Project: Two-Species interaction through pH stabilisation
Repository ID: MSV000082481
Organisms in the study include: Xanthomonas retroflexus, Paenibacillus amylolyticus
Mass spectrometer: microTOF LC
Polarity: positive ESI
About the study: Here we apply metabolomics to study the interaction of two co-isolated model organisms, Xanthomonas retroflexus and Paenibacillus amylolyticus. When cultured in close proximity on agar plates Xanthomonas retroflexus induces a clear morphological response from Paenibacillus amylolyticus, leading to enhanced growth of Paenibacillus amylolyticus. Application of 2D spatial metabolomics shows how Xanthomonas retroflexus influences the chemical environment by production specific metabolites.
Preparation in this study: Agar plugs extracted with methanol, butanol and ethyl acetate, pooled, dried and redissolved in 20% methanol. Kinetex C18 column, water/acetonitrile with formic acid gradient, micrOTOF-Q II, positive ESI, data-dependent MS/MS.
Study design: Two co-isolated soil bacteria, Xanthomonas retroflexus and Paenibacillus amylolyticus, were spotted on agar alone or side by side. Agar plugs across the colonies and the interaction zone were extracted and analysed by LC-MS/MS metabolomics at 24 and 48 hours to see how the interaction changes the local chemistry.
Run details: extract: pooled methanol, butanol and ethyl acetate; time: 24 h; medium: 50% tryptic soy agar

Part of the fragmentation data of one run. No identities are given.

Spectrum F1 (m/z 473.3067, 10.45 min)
- pic 249.0720 / 23
- pic 305.1341 / 53
- pic 306.1374 / 9
- pic 361.1947 / 100
- pic 362.1981 / 26
- pic 417.2568 / 11

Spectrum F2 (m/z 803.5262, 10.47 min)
- pic 301.1452 / 12
- pic 413.2699 / 100
- pic 414.2698 / 21

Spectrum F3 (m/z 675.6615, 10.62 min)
- pic 135.1239 / 5
- pic 149.1393 / 4
- pic 212.2049 / 4
- pic 268.2668 / 5
- pic 303.3068 / 22
- pic 304.3119 / 5
- pic 321.3174 / 38
- pic 322.3218 / 9
- pic 338.3439 / 100
- pic 339.3471 / 25

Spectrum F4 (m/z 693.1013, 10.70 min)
- pic 234.1520 / 63
- pic 299.0637 / 37
- pic 401.9885 / 41
- pic 402.9873 / 50
- pic 416.0358 / 32
- pic 417.0277 / 46
- pic 420.0016 / 44
- pic 420.9952 / 69
- pic 491.0549 / 32
- pic 551.5020 / 100

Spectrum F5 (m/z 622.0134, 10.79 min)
- pic 287.9534 / 21
- pic 289.9474 / 26
- pic 331.9550 / 22
- pic 349.9698 / 14
- pic 351.9634 / 16
- pic 393.9733 / 27
- pic 413.9757 / 15
- pic 415.9702 / 15
- pic 455.9867 / 32
- pic 475.9930 / 29
- pic 477.9875 / 33
- pic 540.0057 / 100
- pic 541.0077 / 19
- pic 558.0155 / 41

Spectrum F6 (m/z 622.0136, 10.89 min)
- pic 269.9423 / 9
- pic 331.9560 / 15
- pic 351.9625 / 10
- pic 393.9717 / 22
- pic 413.9755 / 15
- pic 415.9685 / 9
- pic 455.9873 / 19
- pic 475.9926 / 19
- pic 477.9879 / 37
- pic 540.0063 / 100
- pic 541.0033 / 18
- pic 558.0179 / 31

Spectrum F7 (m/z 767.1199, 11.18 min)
- pic 223.0723 / 63
- pic 299.0657 / 59
- pic 301.0633 / 43
- pic 355.0689 / 55
- pic 357.0717 / 52
- pic 400.9875 / 91
- pic 401.9890 / 65
- pic 402.9872 / 73
- pic 418.9962 / 60
- pic 419.9938 / 49
- pic 420.9919 / 100
- pic 476.9991 / 42
- pic 490.0563 / 51
- pic 491.0570 / 54

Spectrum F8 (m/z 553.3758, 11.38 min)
- pic 263.2029 / 6
- pic 313.1848 / 100
- pic 314.1866 / 19

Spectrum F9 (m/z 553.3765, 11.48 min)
- pic 263.2050 / 9
- pic 312.1721 / 5
- pic 313.1855 / 100
- pic 314.1875 / 21
- pic 315.1858 / 5
- pic 551.3729 / 4

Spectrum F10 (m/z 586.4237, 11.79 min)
- pic 306.1293 / 6
- pic 362.1898 / 15
- pic 363.1924 / 5
- pic 418.2524 / 41
- pic 419.2562 / 9
- pic 474.3134 / 100
- pic 475.3181 / 32
- pic 476.3172 / 5
- pic 530.3760 / 30
- pic 531.3792 / 9

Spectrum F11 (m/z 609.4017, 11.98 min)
- pic 369.2081 / 100
- pic 441.2270 / 64
